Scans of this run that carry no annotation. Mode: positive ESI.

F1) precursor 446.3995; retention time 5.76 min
STRONG (>50%): m/z 446.3991
MEDIUM (15-50%): m/z 428.3926
WEAK (<15%): m/z 282.3147 324.3258 428.4217 429.3808 280.2990 296.3279 100.0741 296.3470

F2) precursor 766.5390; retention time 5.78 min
STRONG (>50%): m/z 577.5189 766.5464
MEDIUM (15-50%): m/z 623.5040
WEAK (<15%): m/z 625.5168 298.3488 749.5252 581.5305 579.5308

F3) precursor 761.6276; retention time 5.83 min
STRONG (>50%): m/z 703.5771
MEDIUM (15-50%): m/z 184.0729

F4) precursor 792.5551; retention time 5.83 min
STRONG (>50%): m/z 792.5557
MEDIUM (15-50%): m/z 649.5146 607.5449
WEAK (<15%): m/z 184.0720 605.5401 606.5421 775.5270 339.2916 734.5730 604.5391

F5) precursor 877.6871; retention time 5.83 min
STRONG (>50%): m/z 877.6841 703.5695
WEAK (<15%): m/z 184.0724 860.5906 762.6215 780.6218 762.6431 692.6701 605.5375 860.6225

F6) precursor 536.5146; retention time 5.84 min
STRONG (>50%): m/z 536.5135
MEDIUM (15-50%): m/z 298.3441 59.0633
WEAK (<15%): m/z 299.3565 519.4541 281.0528 299.3405 281.0651 519.4863 476.2298

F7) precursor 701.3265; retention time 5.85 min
STRONG (>50%): m/z 575.5070
WEAK (<15%): m/z 184.0705 521.5085

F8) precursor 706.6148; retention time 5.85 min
STRONG (>50%): m/z 184.0732
MEDIUM (15-50%): m/z 185.0764 186.0783
WEAK (<15%): m/z 688.5776 187.0811 704.3143 125.0005

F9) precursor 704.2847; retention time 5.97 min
STRONG (>50%): m/z 184.0726
MEDIUM (15-50%): m/z 185.0758
WEAK (<15%): m/z 686.5656 124.9993 702.3286

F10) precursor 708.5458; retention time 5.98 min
STRONG (>50%): m/z 708.5444
MEDIUM (15-50%): m/z 184.0726 185.0757
WEAK (<15%): m/z 186.0770 706.2787 124.9994 86.0965

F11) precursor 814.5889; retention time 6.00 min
STRONG (>50%): m/z 629.5441
MEDIUM (15-50%): m/z 628.5392
WEAK (<15%): m/z 673.5197 627.5356 342.3085 341.3038 756.5539 343.3114

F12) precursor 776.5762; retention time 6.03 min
STRONG (>50%): m/z 591.5354
WEAK (<15%): m/z 635.5016 184.0728

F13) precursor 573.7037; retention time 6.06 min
STRONG (>50%): m/z 573.7058
WEAK (<15%): m/z 571.8775 207.1843 186.9949 279.1554

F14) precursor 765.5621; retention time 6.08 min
STRONG (>50%): m/z 624.5084
MEDIUM (15-50%): m/z 707.5501
WEAK (<15%): m/z 623.5051 184.0728 706.5441 338.2795 580.5404 340.2892

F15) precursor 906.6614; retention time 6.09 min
STRONG (>50%): m/z 629.5514
MEDIUM (15-50%): m/z 889.5793
WEAK (<15%): m/z 732.5538 806.5743

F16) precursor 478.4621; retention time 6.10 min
STRONG (>50%): m/z 478.4619 88.1138 461.4363
WEAK (<15%): m/z 443.4233 460.4421 415.4241 433.4432 298.3405

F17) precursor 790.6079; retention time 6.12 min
STRONG (>50%): m/z 732.5547
MEDIUM (15-50%): m/z 605.5430
WEAK (<15%): m/z 184.0736 604.5391 603.5315

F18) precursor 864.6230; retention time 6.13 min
STRONG (>50%): m/z 806.5706
MEDIUM (15-50%): m/z 864.6205
WEAK (<15%): m/z 184.0738 723.5352 679.5637

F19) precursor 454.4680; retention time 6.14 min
STRONG (>50%): m/z 413.2664 454.4699
MEDIUM (15-50%): m/z 396.4235 282.2788 437.4292
WEAK (<15%): m/z 301.1399 59.0623 313.2680 436.4247 300.3183

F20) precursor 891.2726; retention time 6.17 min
STRONG (>50%): m/z 833.5845
MEDIUM (15-50%): m/z 891.2700 614.5591 832.5864 874.5841
WEAK (<15%): m/z 184.0725 706.5782 717.5889 613.5552 806.5734

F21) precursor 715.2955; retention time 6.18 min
STRONG (>50%): m/z 574.4891
MEDIUM (15-50%): m/z 600.5107 573.5065
WEAK (<15%): m/z 698.4819 713.4869 314.2884 574.5471 184.0764 324.3630 698.5160

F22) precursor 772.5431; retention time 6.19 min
STRONG (>50%): m/z 772.5409
MEDIUM (15-50%): m/z 339.2899 385.2746
WEAK (<15%): m/z 388.2611 336.2896 631.5097 587.5428 434.2667 754.5371 506.2894

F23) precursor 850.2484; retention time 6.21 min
STRONG (>50%): m/z 850.2516
MEDIUM (15-50%): m/z 665.5507 355.0712 371.1027 445.1205 792.5676
WEAK (<15%): m/z 623.5014 782.5770 281.0533 429.0896

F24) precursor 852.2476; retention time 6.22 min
STRONG (>50%): m/z 852.2469
MEDIUM (15-50%): m/z 624.5030 765.5237 667.5686 355.0685 817.2277 765.4749 357.0632 445.1197 371.0968

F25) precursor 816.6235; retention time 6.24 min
STRONG (>50%): m/z 758.5703
MEDIUM (15-50%): m/z 816.6122
WEAK (<15%): m/z 184.0728 631.5561 630.5499

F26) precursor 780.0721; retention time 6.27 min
STRONG (>50%): m/z 721.4785 597.4882
MEDIUM (15-50%): m/z 623.5147 760.5803 759.5930 758.5600 184.0743 759.5657
WEAK (<15%): m/z 575.5171 721.5482

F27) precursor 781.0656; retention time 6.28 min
STRONG (>50%): m/z 721.4799 597.4854
MEDIUM (15-50%): m/z 722.4802 575.5004 598.4981
WEAK (<15%): m/z 146.9834 184.0719 758.5778 778.0499 722.5288

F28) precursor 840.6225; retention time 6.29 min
STRONG (>50%): m/z 699.5346
MEDIUM (15-50%): m/z 655.5663 782.5705
WEAK (<15%): m/z 184.0736

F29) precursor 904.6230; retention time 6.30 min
STRONG (>50%): m/z 627.5332
MEDIUM (15-50%): m/z 806.6554
WEAK (<15%): m/z 887.5742 824.6660 886.6156 887.6133 644.5892 605.5505 614.5905 341.3104

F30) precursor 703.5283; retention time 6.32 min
STRONG (>50%): m/z 577.5189 184.0729
MEDIUM (15-50%): m/z 541.5360 523.5274
WEAK (<15%): m/z 540.5413 685.5594 522.5347

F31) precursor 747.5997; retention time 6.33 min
STRONG (>50%): m/z 184.0733 604.5388
WEAK (<15%): m/z 185.0768 730.5536 308.2950 310.3089 340.2938 339.2923 603.5194

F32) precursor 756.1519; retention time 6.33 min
STRONG (>50%): m/z 184.0734
MEDIUM (15-50%): m/z 550.4893
WEAK (<15%): m/z 185.0760 125.0014 262.2447 613.5410

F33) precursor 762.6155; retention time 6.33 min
STRONG (>50%): m/z 184.0730 577.5172
WEAK (<15%): m/z 185.0758 186.0774 621.4879 719.4691 621.5522 760.1391

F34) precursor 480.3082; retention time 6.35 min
STRONG (>50%): m/z 339.2943 480.3042
MEDIUM (15-50%): m/z 308.2939 462.2500 462.2713 210.1139 128.0385
WEAK (<15%): m/z 167.9907 167.9975 308.3141

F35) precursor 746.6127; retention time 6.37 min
STRONG (>50%): m/z 184.0732 603.5366
WEAK (<15%): m/z 729.5518 744.1821 124.9999 339.2888

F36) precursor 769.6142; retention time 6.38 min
STRONG (>50%): m/z 580.5386
WEAK (<15%): m/z 579.5355 752.5525

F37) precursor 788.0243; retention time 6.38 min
STRONG (>50%): m/z 603.5350
MEDIUM (15-50%): m/z 184.0723
WEAK (<15%): m/z 185.0762 186.0773

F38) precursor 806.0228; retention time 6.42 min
STRONG (>50%): m/z 184.0736 747.5726
MEDIUM (15-50%): m/z 606.5549
WEAK (<15%): m/z 746.5759 623.4988 747.5002 748.5844 605.5403 746.5051 747.4683

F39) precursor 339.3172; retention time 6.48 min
STRONG (>50%): m/z 322.3199 279.0734
MEDIUM (15-50%): m/z 256.9771 114.9687 71.0878 256.9601
WEAK (<15%): m/z 111.0814 102.1297

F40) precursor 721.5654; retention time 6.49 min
STRONG (>50%): m/z 721.5732
MEDIUM (15-50%): m/z 524.4764 184.0736
WEAK (<15%): m/z 285.2416 313.2728 314.2773 286.2462 542.4833 523.4731 185.0775

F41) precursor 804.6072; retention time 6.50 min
STRONG (>50%): m/z 746.5726 605.5504
MEDIUM (15-50%): m/z 184.0739
WEAK (<15%): m/z 619.5632 745.4736 621.4824

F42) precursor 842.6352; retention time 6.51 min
STRONG (>50%): m/z 784.5878
MEDIUM (15-50%): m/z 657.5781
WEAK (<15%): m/z 184.0732 701.5457

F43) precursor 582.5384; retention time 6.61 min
STRONG (>50%): m/z 564.5365
MEDIUM (15-50%): m/z 264.2682 546.5240
WEAK (<15%): m/z 534.5339 252.2705 282.2793 236.2378 191.1000

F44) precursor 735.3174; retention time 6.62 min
STRONG (>50%): m/z 184.0729
MEDIUM (15-50%): m/z 185.0755
WEAK (<15%): m/z 733.2269 124.9999 497.3411 86.0974 496.3382

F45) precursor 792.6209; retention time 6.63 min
STRONG (>50%): m/z 607.5585 734.5706 184.0732 651.5358
MEDIUM (15-50%): m/z 606.5560 605.5479
WEAK (<15%): m/z 365.3095

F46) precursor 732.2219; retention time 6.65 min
STRONG (>50%): m/z 184.0727
WEAK (<15%): m/z 591.5233 185.0771 590.5202 125.0016 714.5924

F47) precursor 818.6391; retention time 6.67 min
STRONG (>50%): m/z 760.5872
WEAK (<15%): m/z 184.0731 677.5518 633.5713

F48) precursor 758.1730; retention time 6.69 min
STRONG (>50%): m/z 184.0732
WEAK (<15%): m/z 185.0785 124.9992

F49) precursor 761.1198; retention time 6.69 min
STRONG (>50%): m/z 184.0728
WEAK (<15%): m/z 125.0000 185.0751 86.0976 758.1573 496.3397 759.1523 166.0626

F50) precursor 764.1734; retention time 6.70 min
STRONG (>50%): m/z 184.0731
MEDIUM (15-50%): m/z 185.0758 186.0770
WEAK (<15%): m/z 187.0809 124.9996 579.5350 86.0977

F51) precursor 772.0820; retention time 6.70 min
STRONG (>50%): m/z 761.5889 760.5882
MEDIUM (15-50%): m/z 184.0728 753.6034 772.0744 723.4848 575.5017
WEAK (<15%): m/z 599.5016 724.5023 754.6235

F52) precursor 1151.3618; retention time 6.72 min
STRONG (>50%): m/z 782.5665 760.5868
MEDIUM (15-50%): m/z 1151.3645
WEAK (<15%): m/z 723.4976 761.5942 783.5708 184.0746 599.5112 783.6008

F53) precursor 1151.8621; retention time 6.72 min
STRONG (>50%): m/z 782.5712 760.5856 1151.8661 783.5681
MEDIUM (15-50%): m/z 761.5882
WEAK (<15%): m/z 184.0758 723.4825 723.5140 784.5587

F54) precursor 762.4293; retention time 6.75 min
STRONG (>50%): m/z 184.0727
MEDIUM (15-50%): m/z 185.0755 186.0771
WEAK (<15%): m/z 760.1528 124.9995 86.0973

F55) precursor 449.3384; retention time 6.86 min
STRONG (>50%): m/z 449.3322 59.0627
WEAK (<15%): m/z 183.0416

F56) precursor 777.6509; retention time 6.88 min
STRONG (>50%): m/z 184.0730 388.2936 636.5417 387.2885
MEDIUM (15-50%): m/z 390.2788 592.5751 391.2816 362.2753 361.2746 416.2936

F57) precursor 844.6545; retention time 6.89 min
STRONG (>50%): m/z 786.6033
MEDIUM (15-50%): m/z 659.5981
WEAK (<15%): m/z 703.5681 184.0729

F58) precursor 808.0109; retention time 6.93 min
STRONG (>50%): m/z 184.0735 625.5203 749.5250 651.5330
MEDIUM (15-50%): m/z 790.6439 749.5869 749.4959 628.5943 749.6146 786.6069

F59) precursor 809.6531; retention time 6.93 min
STRONG (>50%): m/z 809.6490
MEDIUM (15-50%): m/z 184.0735
WEAK (<15%): m/z 750.5146 626.5178 791.6401 125.0003

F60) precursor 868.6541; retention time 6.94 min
STRONG (>50%): m/z 810.6028
MEDIUM (15-50%): m/z 683.6004
WEAK (<15%): m/z 184.0727

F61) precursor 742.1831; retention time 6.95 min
STRONG (>50%): m/z 601.5119 627.5336 550.5567
MEDIUM (15-50%): m/z 601.5388 724.6173 562.5707 683.5157 683.4825 562.5537 603.5416

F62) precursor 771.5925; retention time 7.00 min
STRONG (>50%): m/z 630.5497
MEDIUM (15-50%): m/z 629.5437 184.0732 628.5386
WEAK (<15%): m/z 342.3084 343.3109 627.5369

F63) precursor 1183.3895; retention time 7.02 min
STRONG (>50%): m/z 1183.3892 1120.6943
MEDIUM (15-50%): m/z 1120.3600 1173.2614
WEAK (<15%): m/z 937.1063 289.1500 1050.1947 993.6555 1087.6731 1178.0435

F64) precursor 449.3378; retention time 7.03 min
STRONG (>50%): m/z 449.3416 59.0628
WEAK (<15%): m/z 431.4230 58.0688

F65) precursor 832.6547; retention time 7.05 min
STRONG (>50%): m/z 774.6013
MEDIUM (15-50%): m/z 832.6531
WEAK (<15%): m/z 184.0729

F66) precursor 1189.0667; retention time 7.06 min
STRONG (>50%): m/z 1183.7234 1183.3845
MEDIUM (15-50%): m/z 1120.6963 1120.3634
WEAK (<15%): m/z 1184.0544 1178.0515 1173.2590 1177.7117 1139.7068 937.1081

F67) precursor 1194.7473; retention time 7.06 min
STRONG (>50%): m/z 1183.7223 1183.3943
MEDIUM (15-50%): m/z 1120.6981 1120.3645
WEAK (<15%): m/z 1178.0426 1189.3960 1189.0669 1173.2589 1087.6736 1050.1982

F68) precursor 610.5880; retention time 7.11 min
STRONG (>50%): m/z 610.5894
MEDIUM (15-50%): m/z 592.5668 59.0632
WEAK (<15%): m/z 264.2682 574.5558 534.5273 575.4988 562.5564 252.2673 552.5344

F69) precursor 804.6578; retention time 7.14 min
STRONG (>50%): m/z 746.6072
MEDIUM (15-50%): m/z 804.6534
WEAK (<15%): m/z 184.0737 703.5462 619.5716

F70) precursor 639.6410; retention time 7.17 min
STRONG (>50%): m/z 88.1129
MEDIUM (15-50%): m/z 534.5297 284.2583 552.5367 311.2873 534.5040
WEAK (<15%): m/z 637.2150 264.2682

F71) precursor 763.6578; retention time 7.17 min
STRONG (>50%): m/z 184.0733
MEDIUM (15-50%): m/z 185.0760
WEAK (<15%): m/z 761.1649 125.0002 86.0983 511.3611

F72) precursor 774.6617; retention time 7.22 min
STRONG (>50%): m/z 756.6282
MEDIUM (15-50%): m/z 184.0733 594.5726 576.5627 577.5160
WEAK (<15%): m/z 593.5704 339.2910 264.2694 575.5602 313.2744

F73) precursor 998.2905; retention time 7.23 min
STRONG (>50%): m/z 998.2891
MEDIUM (15-50%): m/z 371.0992
WEAK (<15%): m/z 355.0705 963.2479 429.0851 445.1201 281.0505 341.0190 503.1064 728.5732

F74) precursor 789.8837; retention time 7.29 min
STRONG (>50%): m/z 184.0728
MEDIUM (15-50%): m/z 185.0753
WEAK (<15%): m/z 787.0984 125.0001 525.3724 86.0979 184.9622 524.3708 606.5529

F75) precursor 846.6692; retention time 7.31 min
STRONG (>50%): m/z 788.6169
MEDIUM (15-50%): m/z 846.6649
WEAK (<15%): m/z 184.0733 661.6069

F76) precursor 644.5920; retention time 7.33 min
STRONG (>50%): m/z 644.5933
MEDIUM (15-50%): m/z 626.5863 264.2680
WEAK (<15%): m/z 262.2545 614.5920 252.2630 282.2849 250.2570 280.2593

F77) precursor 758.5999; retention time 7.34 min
STRONG (>50%): m/z 740.6306
MEDIUM (15-50%): m/z 578.5786
WEAK (<15%): m/z 265.2713 264.2680 577.5739 560.5681 576.5676 266.2744 596.5880 184.0728

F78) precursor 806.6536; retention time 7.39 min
STRONG (>50%): m/z 806.6573
WEAK (<15%): m/z 626.5881 184.0725 644.5961 264.2682 665.5806 262.2521 628.6019 416.3204 614.5869

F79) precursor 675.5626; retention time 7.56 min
STRONG (>50%): m/z 495.2638 551.3345 439.1960
MEDIUM (15-50%): m/z 607.4023 577.5430 577.5217 663.4366 574.5808 658.5414
WEAK (<15%): m/z 409.2698

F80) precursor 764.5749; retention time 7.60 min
STRONG (>50%): m/z 764.5739 663.4534
MEDIUM (15-50%): m/z 102.1283 607.3900
WEAK (<15%): m/z 551.3270 495.2657 184.0729 439.2030

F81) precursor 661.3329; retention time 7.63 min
STRONG (>50%): m/z 340.2933 339.2894 644.5344
MEDIUM (15-50%): m/z 626.5233 362.2803 361.2739 287.2385 288.2387
WEAK (<15%): m/z 269.2256 270.2299

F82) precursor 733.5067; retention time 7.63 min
STRONG (>50%): m/z 340.2935 341.2956 733.4981 592.5676
MEDIUM (15-50%): m/z 393.2975 339.2911 394.2980 342.2993 392.2946 395.3011

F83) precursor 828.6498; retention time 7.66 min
STRONG (>50%): m/z 666.6406 648.6277
MEDIUM (15-50%): m/z 810.6697 768.5209
WEAK (<15%): m/z 630.6154 184.0736 264.2719 647.6205 282.2784 811.6768

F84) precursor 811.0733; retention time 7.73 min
STRONG (>50%): m/z 630.6158 648.6284
MEDIUM (15-50%): m/z 264.2693 265.2729 629.6050 751.5809 649.6331 631.6172
WEAK (<15%): m/z 628.6000 632.6278

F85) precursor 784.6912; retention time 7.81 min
STRONG (>50%): m/z 766.6558 604.6033
MEDIUM (15-50%): m/z 264.2690 586.5934
WEAK (<15%): m/z 622.6144 282.2794 588.6103 574.5933 252.2691

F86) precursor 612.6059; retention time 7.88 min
STRONG (>50%): m/z 612.6003 577.5204
MEDIUM (15-50%): m/z 264.2690 339.2898 313.2751
WEAK (<15%): m/z 595.5350 610.6404 594.5891

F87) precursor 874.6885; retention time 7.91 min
STRONG (>50%): m/z 689.6436 816.6516
WEAK (<15%): m/z 184.0731

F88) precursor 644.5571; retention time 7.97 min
STRONG (>50%): m/z 644.5493 361.2725
MEDIUM (15-50%): m/z 627.5372 387.2934 626.5964
WEAK (<15%): m/z 609.5168 609.5477 385.2676 311.2387 293.2250

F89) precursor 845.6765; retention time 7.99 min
STRONG (>50%): m/z 666.6399 828.6908
MEDIUM (15-50%): m/z 648.6268 660.6012 625.6342 787.6840 184.0725
WEAK (<15%): m/z 607.6205 624.6281 185.0762

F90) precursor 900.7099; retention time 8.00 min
STRONG (>50%): m/z 842.6644
MEDIUM (15-50%): m/z 900.7008 715.6581
WEAK (<15%): m/z 184.0723

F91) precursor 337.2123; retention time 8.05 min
STRONG (>50%): m/z 59.0622 337.2139
WEAK (<15%): m/z 81.0777 71.0862 279.1052 69.0686 193.1815 57.0721 95.0900 123.0805

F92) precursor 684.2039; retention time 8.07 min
STRONG (>50%): m/z 684.2018
MEDIUM (15-50%): m/z 429.0850 341.0162
WEAK (<15%): m/z 355.0693 221.0849 281.0525 266.9965 207.0288 666.6274 400.9821

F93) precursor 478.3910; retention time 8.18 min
STRONG (>50%): m/z 88.1136
MEDIUM (15-50%): m/z 478.3901 443.2606
WEAK (<15%): m/z 338.3772 137.0961 418.3214 427.8317 310.3516 427.3241 125.0968

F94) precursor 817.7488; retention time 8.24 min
STRONG (>50%): m/z 184.0728
MEDIUM (15-50%): m/z 185.0757 186.0772 799.6962
WEAK (<15%): m/z 815.0963 124.9997

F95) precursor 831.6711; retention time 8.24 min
STRONG (>50%): m/z 831.6768 813.6929
WEAK (<15%): m/z 651.6393 633.6292 184.0732 650.6381 632.6214 631.6208 649.6339 265.2720

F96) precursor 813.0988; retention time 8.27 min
STRONG (>50%): m/z 794.6862 632.6326
MEDIUM (15-50%): m/z 264.2682 795.6886 614.6214
WEAK (<15%): m/z 650.6412 633.6323 282.2786 252.2693 265.2722

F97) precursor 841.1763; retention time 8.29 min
STRONG (>50%): m/z 184.0726 841.1690 822.7100
MEDIUM (15-50%): m/z 660.6517
WEAK (<15%): m/z 781.6064 823.7239 659.6591 815.7122 823.6893 657.6313

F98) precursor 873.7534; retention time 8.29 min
STRONG (>50%): m/z 815.7001 873.7476
MEDIUM (15-50%): m/z 688.6294 184.0729
WEAK (<15%): m/z 797.6961

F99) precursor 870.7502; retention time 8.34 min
STRONG (>50%): m/z 794.6865 184.0730
MEDIUM (15-50%): m/z 632.6339 812.6970
WEAK (<15%): m/z 867.9203 264.2683 614.6230 59.0633 650.6423 124.9999

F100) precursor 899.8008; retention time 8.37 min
STRONG (>50%): m/z 899.7997 794.6797
MEDIUM (15-50%): m/z 812.7004 632.6334
WEAK (<15%): m/z 839.6984 264.2688 614.6255 844.6749 714.6545 88.1129

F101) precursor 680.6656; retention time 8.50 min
STRONG (>50%): m/z 663.4558 575.5039 407.3170
MEDIUM (15-50%): m/z 383.3168 607.3893 551.3297 495.2656
WEAK (<15%): m/z 409.3294 381.3005 680.6665

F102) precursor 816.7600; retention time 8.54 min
STRONG (>50%): m/z 654.6664 184.0728 636.6558
MEDIUM (15-50%): m/z 653.6636 635.6497
WEAK (<15%): m/z 652.6594 185.0752 634.6448 798.6978 675.6287

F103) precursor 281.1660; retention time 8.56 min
STRONG (>50%): m/z 151.0280 150.0267 149.0233
MEDIUM (15-50%): m/z 281.1645 207.0915
WEAK (<15%): m/z 206.0888 205.0890 123.0330 121.0307 65.0417

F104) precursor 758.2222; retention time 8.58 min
STRONG (>50%): m/z 758.2205
WEAK (<15%): m/z 281.0522 503.1097 429.0918 341.0191 415.0367 355.0711 221.0847 367.3224 184.0724

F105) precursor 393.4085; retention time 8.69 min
STRONG (>50%): m/z 393.4092 149.0242 150.0262
MEDIUM (15-50%): m/z 151.0291 376.2593
WEAK (<15%): m/z 281.1689 168.0360 169.0377 167.0331 71.0886

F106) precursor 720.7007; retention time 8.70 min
STRONG (>50%): m/z 605.5477 720.6964
MEDIUM (15-50%): m/z 579.5375
WEAK (<15%): m/z 662.6806 685.6376 184.0749 59.0642 703.6406 644.6436 603.5981

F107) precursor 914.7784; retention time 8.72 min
STRONG (>50%): m/z 914.7648
WEAK (<15%): m/z 856.7119 827.5845 524.5816 838.7256 854.5789 838.6921 856.6759 854.6201 264.2620

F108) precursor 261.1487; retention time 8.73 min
STRONG (>50%): m/z 98.9758
MEDIUM (15-50%): m/z 201.0550 159.9982 141.0094 139.9998 99.9791
WEAK (<15%): m/z 54.9871 160.0350 99.9874

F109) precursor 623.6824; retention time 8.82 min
STRONG (>50%): m/z 536.5768
MEDIUM (15-50%): m/z 623.6796
WEAK (<15%): m/z 88.1124

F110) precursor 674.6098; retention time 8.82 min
STRONG (>50%): m/z 389.3089 674.6080
WEAK (<15%): m/z 672.4241 657.5998 536.5744 657.5720 672.4893 309.2360 657.5482 536.5867

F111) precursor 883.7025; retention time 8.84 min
STRONG (>50%): m/z 872.7116
MEDIUM (15-50%): m/z 883.6948
WEAK (<15%): m/z 835.6240 184.0731 873.7111 711.6295

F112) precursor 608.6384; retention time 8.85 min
STRONG (>50%): m/z 608.6356
MEDIUM (15-50%): m/z 590.6247 268.3008
WEAK (<15%): m/z 340.3620 550.6046 286.3063 591.3685 296.3367 339.2870 521.5456

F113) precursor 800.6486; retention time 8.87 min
STRONG (>50%): m/z 800.6580
WEAK (<15%): m/z 782.6488 620.6111 659.6402 409.3692 392.2952 339.2928 411.3759 411.3909 602.5809

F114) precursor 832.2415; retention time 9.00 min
STRONG (>50%): m/z 832.2429 691.6497
MEDIUM (15-50%): m/z 690.6458 355.0693
WEAK (<15%): m/z 281.0520 689.6502 221.0835 503.1108 429.0922 341.0163

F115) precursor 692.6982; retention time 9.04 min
STRONG (>50%): m/z 692.6984 577.5193
MEDIUM (15-50%): m/z 414.2711 413.2648
WEAK (<15%): m/z 301.1434 59.0630 302.1438 634.6423 675.6556 634.6703

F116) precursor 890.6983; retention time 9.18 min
STRONG (>50%): m/z 855.7446
MEDIUM (15-50%): m/z 601.5240 573.4887 873.7626 575.5037 184.0734
WEAK (<15%): m/z 872.6888 803.5528 837.7443 792.6883

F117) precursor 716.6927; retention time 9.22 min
STRONG (>50%): m/z 716.6909
MEDIUM (15-50%): m/z 59.0622
WEAK (<15%): m/z 699.6016 601.5181 578.5375 628.5255 326.3690 339.2863 714.3273

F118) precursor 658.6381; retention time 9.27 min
STRONG (>50%): m/z 640.6307
MEDIUM (15-50%): m/z 360.3521

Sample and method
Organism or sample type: Mus musculus
Sample: material: dorsal root ganglia; treatment: control diet; strain: C57BL/6; time: 24 weeks of age
Dataset: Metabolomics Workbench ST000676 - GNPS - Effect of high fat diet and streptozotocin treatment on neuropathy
